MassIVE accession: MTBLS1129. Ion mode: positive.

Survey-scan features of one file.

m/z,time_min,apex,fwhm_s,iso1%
627.534,4.03,1.6e3,8,-
835.972,4.03,1.9e3,4,-
794.322,4.04,2.2e3,3,-
934.379,4.04,2.4e3,3,-
703.568,4.04,2.0e3,2,-
282.903,4.05,2.9e3,3,-
282.907,4.05,2.9e3,10,-
746.574,4.05,2.2e3,6,-
725.541,4.05,1.8e3,3,-
512.197,4.06,2.2e3,17,-
946.250,4.06,2.0e3,3,-
413.784,4.06,1.5e3,21,-
366.139,4.07,3.4e3,16,-
890.589,4.08,2.1e3,3,-
812.613,4.08,1.8e3,2,-
882.583,4.08,1.8e3,2,-
768.553,4.08,2.8e3,21,-
780.554,4.08,2.4e3,9,-
890.885,4.08,2.1e3,3,-
241.995,4.08,1.7e3,4,-
829.666,4.09,1.8e3,2,-
225.911,4.09,1.6e3,9,-
245.914,4.09,1.8e3,8,-
746.565,4.09,1.6e3,3,-
239.969,4.10,7.3e3,2,-
841.280,4.10,3.1e3,3,-
781.562,4.10,2.3e3,5,-
762.607,4.10,1.8e3,3,-
803.306,4.10,1.5e3,2,-
603.534,4.11,1.6e3,6,-
752.558,4.12,2.2e3,19,-
744.566,4.12,1.8e3,3,-
296.117,4.13,4.3e3,2,-
247.891,4.13,1.6e3,3,-
299.112,4.13,8.7e3,3,-
703.572,4.14,2.4e3,13,-
988.656,4.15,3.3e3,5,-
245.917,4.15,1.9e3,5,-
147.034,4.15,1.9e3,14,-
240.972,4.16,1.6e3,4,-
789.621,4.16,3.4e3,10,-
784.582,4.16,2.6e3,21,-
245.914,4.16,1.8e3,3,-
375.234,4.17,3.0e3,2,-
732.558,4.17,1.8e3,4,-
271.916,4.18,2.0e3,6,-
213.145,4.19,3.7e3,3,-
225.911,4.19,1.8e3,6,-
809.594,4.19,1.6e3,2,-
274.965,4.20,2.4e3,5,-
177.952,4.20,2.2e3,89,-
948.868,4.20,1.6e3,4,-
812.612,4.20,1.6e3,5,-
487.149,4.21,2.1e3,1,-
493.163,4.21,1.6e3,1,-
299.892,4.21,1.6e3,10,-
282.907,4.21,3.4e3,4,-
261.110,4.22,7.4e3,2,-
266.174,4.22,4.1e3,2,-
357.137,4.22,3.6e3,4,-
376.200,4.22,1.6e3,2,-
752.564,4.23,2.0e3,4,-
298.043,4.23,2.2e3,23,-
240.965,4.23,1.9e3,2,-
280.098,4.23,1.5e3,4,-
218.911,4.24,1.6e3,2,-
759.572,4.24,1.6e3,3,-
373.217,4.25,2.0e3,3,-
307.180,4.25,7.4e3,3,22
314.136,4.26,5.9e3,3,-
147.040,4.26,2.8e3,2,-
282.903,4.26,3.2e3,5,-
481.141,4.27,6.4e3,2,-
290.074,4.27,5.9e3,3,-
479.141,4.27,5.9e3,3,-
356.076,4.27,2.6e3,2,-
257.979,4.28,5.1e3,4,-
292.073,4.28,3.1e3,2,-
247.894,4.28,1.9e3,5,-
271.916,4.28,1.9e3,7,-
202.215,4.29,5.4e3,2,-
929.226,4.29,2.3e3,3,-
255.013,4.30,1.6e3,2,-
282.907,4.31,3.5e3,2,-
274.968,4.31,2.3e3,3,-
233.080,4.31,1.6e3,4,-
323.081,4.31,1.5e3,2,-
163.075,4.32,3.3e3,3,-
229.942,4.32,1.8e3,6,-
734.573,4.32,2.0e3,4,-
241.999,4.32,1.7e3,2,-
247.894,4.33,2.2e3,3,-
759.576,4.33,1.6e3,5,-
236.073,4.33,1.6e3,6,-
229.945,4.33,1.5e3,3,-
223.990,4.34,1.6e3,4,-
255.010,4.34,1.8e3,16,-
216.089,4.35,1.6e3,3,-
262.236,4.36,6.6e3,3,-
314.233,4.36,1.9e3,2,-
219.896,4.36,4.1e3,31,-
240.965,4.37,1.8e3,5,-
115.962,4.37,2.6e3,31,-
362.883,4.37,1.6e3,25,-
266.932,4.37,1.5e3,3,-
232.207,4.38,2.1e3,2,-
603.540,4.38,1.8e3,7,-
71.952,4.38,1.8e3,3,-
162.007,4.39,1.6e3,118,-
245.135,4.39,8.5e3,2,-
323.082,4.39,3.3e3,3,-
274.965,4.39,2.4e3,14,-
226.215,4.39,2.4e3,3,-
244.229,4.39,2.3e3,2,-
759.571,4.39,1.7e3,3,-
163.075,4.40,4.9e3,3,-
126.993,4.40,3.4e3,3,-
245.914,4.40,2.5e3,11,-
229.139,4.40,2.2e3,5,-
299.893,4.40,1.6e3,2,-
246.151,4.40,2.7e3,2,-
229.942,4.40,1.6e3,7,-
585.272,4.41,6.3e3,3,36
216.101,4.41,3.1e3,2,-
314.134,4.41,1.9e3,1,-
223.987,4.42,1.6e3,3,-
320.081,4.42,3.3e3,2,-
210.184,4.43,2.9e3,3,-
703.577,4.43,2.3e3,26,-
603.532,4.43,2.1e3,6,-
788.614,4.44,2.9e3,6,-
247.891,4.44,2.1e3,5,-
233.077,4.45,1.6e3,10,-
236.073,4.45,1.6e3,7,-
330.197,4.45,2.7e3,2,-
187.055,4.45,2.5e3,65,-
56.966,4.45,2.2e3,15,-
257.131,4.45,2.0e3,1,-
257.975,4.46,5.1e3,2,-
229.142,4.46,2.0e3,5,-
223.990,4.46,1.5e3,2,-
217.107,4.47,1.8e3,2,-
761.583,4.47,2.1e3,4,-
790.558,4.47,2.1e3,3,-
218.974,4.47,2.0e3,4,-
657.232,4.48,3.9e3,10,32
299.891,4.49,2.0e3,4,-
217.101,4.49,1.7e3,3,-
240.965,4.49,1.6e3,3,-
233.080,4.50,1.6e3,3,-
219.899,4.50,3.9e3,2,-
249.918,4.50,2.2e3,3,-
192.137,4.51,3.0e3,3,-
318.878,4.51,1.1e4,1,-
280.101,4.51,7.7e3,2,-
188.918,4.51,7.4e3,1,-
100.113,4.51,4.4e3,2,-
132.903,4.51,1.8e3,101,-
200.938,4.51,1.6e3,7,-
239.966,4.52,1.0e4,32,-
782.565,4.52,2.5e3,23,-
288.920,4.52,1.8e3,5,-
56.968,4.53,2.2e3,2,-
216.083,4.53,1.8e3,5,-
271.916,4.53,1.8e3,3,-
299.897,4.53,1.6e3,6,-
181.121,4.54,3.0e3,3,-
229.139,4.54,2.0e3,4,-
257.975,4.54,4.7e3,4,-
353.144,4.54,2.7e3,3,-
873.474,4.54,2.5e3,8,-
266.094,4.54,2.4e3,2,-
240.965,4.54,2.0e3,6,-
229.942,4.54,1.7e3,3,-
784.580,4.54,1.6e3,3,-
219.896,4.55,4.0e3,2,-
331.844,4.55,1.8e3,20,-
980.061,4.55,2.5e3,4,-
557.218,4.56,4.8e3,2,27
552.267,4.56,1.6e3,2,-
979.835,4.56,3.8e3,3,-
979.720,4.57,2.8e3,5,-
980.167,4.57,1.8e3,3,-
979.941,4.58,3.3e3,5,-
782.575,4.58,1.7e3,3,-
628.538,4.59,1.6e3,45,-
259.094,4.59,2.5e3,3,-
225.911,4.59,2.4e3,17,-
216.089,4.59,1.8e3,4,-
217.104,4.59,1.7e3,2,-
925.504,4.59,1.6e3,3,-
278.030,4.59,1.6e3,4,-
287.173,4.60,1.1e4,3,15
282.903,4.60,4.0e3,12,-
603.529,4.60,2.1e3,7,-
299.892,4.60,1.8e3,10,-
56.966,4.60,2.4e3,48,-
232.207,4.60,2.1e3,2,-
362.182,4.62,1.8e3,3,-
223.987,4.62,1.6e3,7,-
